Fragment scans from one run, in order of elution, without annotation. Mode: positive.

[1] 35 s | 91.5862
79.0525 85 | 83.0679 100

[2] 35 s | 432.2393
132.0978 10 | 182.0793 9 | 188.0621 6 | 192.1229 6 | 207.0594 6 | 215.0985 6 | 224.0809 10 | 300.1304 5 | 301.1432 9 | 319.1526 100 | 320.1570 14 | 337.1621 35 | 338.1666 11 | 432.2419 27

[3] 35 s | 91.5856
80.0467 64 | 87.0266 100

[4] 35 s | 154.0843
95.0593 12 | 108.0408 12 | 110.0345 100 | 135.0501 13 | 136.0141 32 | 137.0159 10 | 137.0310 16 | 137.0730 14 | 149.0721 12 | 154.0829 64

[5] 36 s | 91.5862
79.0521 100 | 80.0476 100

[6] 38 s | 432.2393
131.1220 9 | 132.1009 24 | 133.1040 12 | 144.0610 9 | 178.0739 9 | 188.0598 19 | 206.0703 14 | 217.1174 17 | 224.0820 12 | 300.1153 11 | 319.1530 100 | 320.1603 27 | 337.1626 47 | 338.1677 16

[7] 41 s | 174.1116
86.0953 10 | 98.0577 12 | 100.0761 15 | 102.0538 7 | 126.0918 15 | 127.0523 8 | 129.0999 8 | 130.0830 7 | 145.1288 9 | 155.0888 9 | 156.1056 11 | 157.1040 7 | 165.0357 10 | 174.1137 100

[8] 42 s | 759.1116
121.0637 37 | 138.0899 40 | 139.0941 6 | 214.0884 4 | 302.1217 4 | 364.0442 3 | 375.0472 3 | 415.9672 7 | 455.9852 8 | 520.0170 3 | 540.0046 4 | 622.0258 100 | 623.0475 4 | 624.0337 4

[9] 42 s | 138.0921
81.0535 5 | 93.0701 4 | 94.0399 4 | 95.0585 3 | 96.0681 5 | 97.0680 3 | 121.0633 100 | 122.0662 12 | 122.0882 5 | 123.1018 4 | 125.0759 3 | 126.9671 3

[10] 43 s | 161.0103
75.0408 8 | 84.9589 100 | 86.0924 9 | 96.9978 5 | 102.9690 13 | 113.9653 6 | 115.0006 11 | 133.0169 20 | 141.0358 7 | 144.1016 5 | 147.0979 7 | 151.0263 11 | 161.0114 48

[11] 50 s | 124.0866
83.0595 100 | 96.0827 7 | 96.9054 6 | 107.0305 10 | 112.0465 11 | 114.0429 11 | 124.0860 94

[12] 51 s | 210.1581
86.0975 46 | 107.0453 10 | 118.0651 6 | 119.0479 7 | 120.0497 7 | 132.1033 8 | 133.0071 6 | 151.1203 8 | 154.0504 7 | 162.9503 5 | 163.0849 19 | 166.0457 6 | 183.1363 5 | 210.1587 100

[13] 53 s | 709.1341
88.1120 11 | 89.1132 8 | 245.9356 6 | 290.9208 7 | 301.9916 5 | 413.9692 10 | 455.9848 9 | 475.9928 8 | 539.9945 8 | 558.0063 7 | 622.0256 100 | 623.0429 14 | 624.0430 7 | 705.9907 5

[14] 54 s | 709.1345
88.1125 14 | 160.0335 4 | 232.9208 5 | 245.9371 9 | 246.9196 5 | 269.9402 6 | 287.9485 6 | 331.9595 7 | 351.9667 5 | 562.9153 4 | 622.0289 100 | 623.0210 10 | 623.5275 5 | 705.9839 5

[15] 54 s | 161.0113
84.9591 100 | 86.0624 8 | 87.0639 8 | 112.0735 7 | 113.9624 7 | 115.0085 18 | 115.0533 7 | 125.0025 7 | 133.0149 7 | 133.0317 11 | 142.0847 6 | 143.0161 7 | 151.0278 20 | 161.0134 35

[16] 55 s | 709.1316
86.0988 3 | 88.1112 36 | 194.9240 3 | 254.1018 3 | 267.9375 6 | 290.9316 4 | 315.0250 3 | 349.9543 6 | 409.0299 3 | 457.9851 3 | 540.0056 6 | 622.0283 100 | 623.0232 14 | 624.0329 3

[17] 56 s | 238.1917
84.9589 26 | 86.0937 10 | 88.1106 21 | 96.0647 8 | 115.0004 8 | 119.0345 7 | 125.0699 12 | 142.1259 16 | 149.0937 8 | 161.0110 69 | 179.0226 100 | 181.0303 9 | 197.0364 17 | 238.1909 49

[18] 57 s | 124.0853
74.9758 6 | 83.0596 65 | 85.0202 6 | 97.0358 6 | 105.9499 9 | 113.0324 7 | 121.0765 6 | 124.0864 100

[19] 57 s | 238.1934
84.9582 15 | 88.1108 17 | 109.0764 12 | 133.0159 7 | 142.1189 15 | 150.1324 7 | 161.0107 61 | 161.1268 7 | 162.0145 8 | 179.0220 100 | 181.0254 7 | 197.0332 34 | 214.0455 7 | 238.1907 39

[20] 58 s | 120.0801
89.0585 4 | 91.0514 9 | 96.0697 4 | 108.9559 3 | 110.0654 4 | 111.0945 13 | 120.0805 100

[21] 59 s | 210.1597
86.0973 14 | 87.0986 8 | 112.0743 9 | 114.0910 16 | 120.0808 9 | 121.0726 8 | 123.0430 7 | 137.1118 6 | 163.0831 8 | 168.0958 9 | 177.1153 8 | 186.9831 8 | 207.0006 9 | 210.1592 100

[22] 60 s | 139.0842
95.0174 6 | 96.0659 6 | 97.0756 13 | 114.0454 5 | 120.0873 7 | 130.0806 7 | 137.1075 13 | 139.0855 100

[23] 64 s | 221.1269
83.9342 14 | 86.0926 8 | 119.0324 12 | 119.0470 8 | 122.0570 100 | 123.0580 6 | 125.0682 7 | 128.0979 6 | 131.0421 11 | 134.0955 6 | 140.0515 8 | 163.0505 10 | 172.1150 9 | 206.1646 6

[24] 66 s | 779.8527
157.0788 21 | 166.0858 100 | 167.0870 10 | 292.1525 8 | 320.9991 7 | 360.9667 10 | 370.9574 7 | 454.1172 9 | 540.0131 11 | 577.1091 9 | 618.1592 8 | 630.0284 8 | 705.9905 17 | 779.8565 10

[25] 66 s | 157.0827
86.1186 5 | 98.0579 5 | 99.0631 7 | 100.0406 10 | 120.0840 9 | 124.9995 6 | 128.1141 7 | 129.1001 6 | 153.9570 4 | 157.0835 100

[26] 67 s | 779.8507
120.0818 17 | 121.0798 9 | 157.0840 47 | 157.1287 7 | 166.0855 100 | 167.0866 16 | 233.0527 8 | 290.9298 8 | 360.9679 15 | 453.0750 10 | 514.9481 6 | 563.1807 9 | 622.0121 6 | 658.0641 6

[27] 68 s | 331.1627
119.8589 3 | 120.0804 59 | 121.0859 3 | 122.0850 4 | 125.0792 3 | 166.0857 100 | 167.0898 11 | 172.0697 3 | 211.0334 4 | 227.1976 3 | 237.1091 3 | 260.9462 3 | 285.2222 4 | 329.2635 3

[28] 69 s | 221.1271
89.0415 5 | 114.0910 5 | 122.0572 100 | 123.0584 11 | 127.0219 6 | 146.0706 4 | 149.1384 5 | 175.1047 7 | 178.1280 5 | 189.0653 5 | 193.0684 5 | 196.9902 6 | 202.1071 5 | 219.2572 5

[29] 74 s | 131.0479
77.0392 4 | 84.0787 4 | 84.9594 9 | 85.9630 4 | 86.0943 3 | 94.0656 3 | 95.0485 5 | 103.0550 100 | 105.0458 7 | 109.0782 4 | 110.0924 3 | 114.0890 4 | 131.0478 42

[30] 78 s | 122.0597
95.0463 12 | 103.0595 20 | 104.0576 37 | 105.0667 13 | 120.0801 59 | 122.0575 100

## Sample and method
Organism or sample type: Homo sapiens
Instrument: maXis
Preparation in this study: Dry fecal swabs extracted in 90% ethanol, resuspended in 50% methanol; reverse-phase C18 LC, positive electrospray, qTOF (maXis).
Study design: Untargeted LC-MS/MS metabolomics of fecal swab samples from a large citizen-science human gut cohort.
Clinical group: unhealthy (not otherwise specified)
Material: feces
Extract: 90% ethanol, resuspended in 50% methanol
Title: AmericanGut3K dataset
Tags: Fecal
